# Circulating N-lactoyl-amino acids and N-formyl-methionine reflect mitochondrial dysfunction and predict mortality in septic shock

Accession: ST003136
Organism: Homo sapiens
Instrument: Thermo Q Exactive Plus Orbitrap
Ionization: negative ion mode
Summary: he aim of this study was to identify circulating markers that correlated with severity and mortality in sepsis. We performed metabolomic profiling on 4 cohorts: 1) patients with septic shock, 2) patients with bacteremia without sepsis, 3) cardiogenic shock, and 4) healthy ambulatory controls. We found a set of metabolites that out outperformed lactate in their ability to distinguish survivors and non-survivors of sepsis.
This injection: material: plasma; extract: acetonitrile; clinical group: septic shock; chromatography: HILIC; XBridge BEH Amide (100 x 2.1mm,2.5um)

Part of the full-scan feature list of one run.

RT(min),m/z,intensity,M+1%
4.56,508.247,3.4e4,-
4.56,365.157,3.3e4,-
4.58,260.024,4.6e5,-
4.58,150.040,3.0e5,-
4.58,239.093,2.7e5,-
4.58,340.125,2.6e5,-
4.58,188.036,1.7e5,-
4.58,342.141,1.5e5,-
4.58,120.997,1.3e5,-
4.58,339.141,1.2e5,-
4.58,145.025,1.1e5,-
4.58,285.094,9.4e4,-
4.58,365.120,8.6e4,-
4.58,194.046,8.3e4,-
4.58,383.167,6.9e4,-
4.58,322.009,6.3e4,-
4.58,94.005,4.6e4,-
4.58,232.026,3.2e4,-
4.60,126.020,8.7e5,6
4.60,222.098,7.5e5,8
4.60,102.020,7.1e5,-
4.60,371.150,3.5e5,18
4.60,82.030,1.4e5,-
4.60,498.014,1.1e5,-
4.60,451.988,9.0e4,-
4.60,223.009,6.6e4,-
4.60,437.993,6.0e4,-
4.60,281.126,4.9e4,-
4.60,141.023,4.5e4,-
4.60,453.985,4.1e4,-
4.60,227.005,3.1e4,-
4.62,434.021,4.5e5,15
4.62,171.041,4.3e5,-
4.62,113.036,2.2e5,-
4.62,430.005,2.1e5,-
4.62,211.001,1.8e5,-
4.62,259.013,1.6e5,-
4.62,100.041,1.4e5,-
4.62,789.065,1.0e5,32
4.62,811.047,9.2e4,-
4.62,255.035,7.8e4,-
4.62,132.997,7.6e4,-
4.62,179.108,5.1e4,-
4.62,229.083,5.0e4,-
4.62,874.154,4.9e4,-
4.62,181.073,4.5e4,-
4.62,476.032,4.5e4,-
4.62,257.017,3.6e4,-
4.62,138.020,2.9e4,-
4.62,125.036,2.9e4,-
4.64,539.139,7.2e5,24
4.64,412.039,5.7e5,15
4.64,157.025,3.8e5,-
4.64,215.104,3.4e5,-
4.64,437.035,2.9e5,-
4.64,511.108,2.9e5,19
4.64,316.051,1.9e5,-
4.64,368.049,1.8e5,-
4.64,410.060,1.7e5,-
4.64,212.002,1.7e5,-
4.64,319.021,1.7e5,-
4.64,113.061,1.5e5,-
4.64,320.092,1.3e5,-
4.64,296.099,1.1e5,-
4.64,244.032,1.0e5,-
4.64,282.997,9.9e4,-
4.64,393.045,9.8e4,-
4.64,124.023,9.7e4,-
4.64,197.082,9.6e4,-
4.64,195.035,8.9e4,-
4.64,168.012,7.8e4,-
4.64,432.002,7.7e4,-
4.64,366.034,7.2e4,-
4.64,123.902,6.5e4,-
4.64,163.008,6.1e4,-
4.64,431.985,6.0e4,-
4.64,110.007,5.6e4,-
4.64,208.006,5.4e4,-
4.64,127.051,5.3e4,-
4.64,157.050,5.2e4,-
4.64,123.997,5.0e4,-
4.64,153.997,4.6e4,-
4.64,440.035,3.9e4,-
4.64,161.039,3.2e4,-
4.64,324.059,3.2e4,-
4.64,150.002,2.8e4,-
4.66,416.011,7.5e5,14
4.66,328.107,6.5e5,11
4.66,94.981,5.1e5,-
4.66,199.059,2.6e5,-
4.66,156.053,2.3e5,-
4.66,102.056,2.1e5,-
4.66,283.030,2.0e5,-
4.66,172.958,1.9e5,-
4.66,178.072,1.5e5,-
4.66,173.057,1.4e5,-
4.66,148.041,1.4e5,-
4.66,529.118,1.1e5,-
4.66,293.176,1.0e5,-
4.66,217.119,9.6e4,-
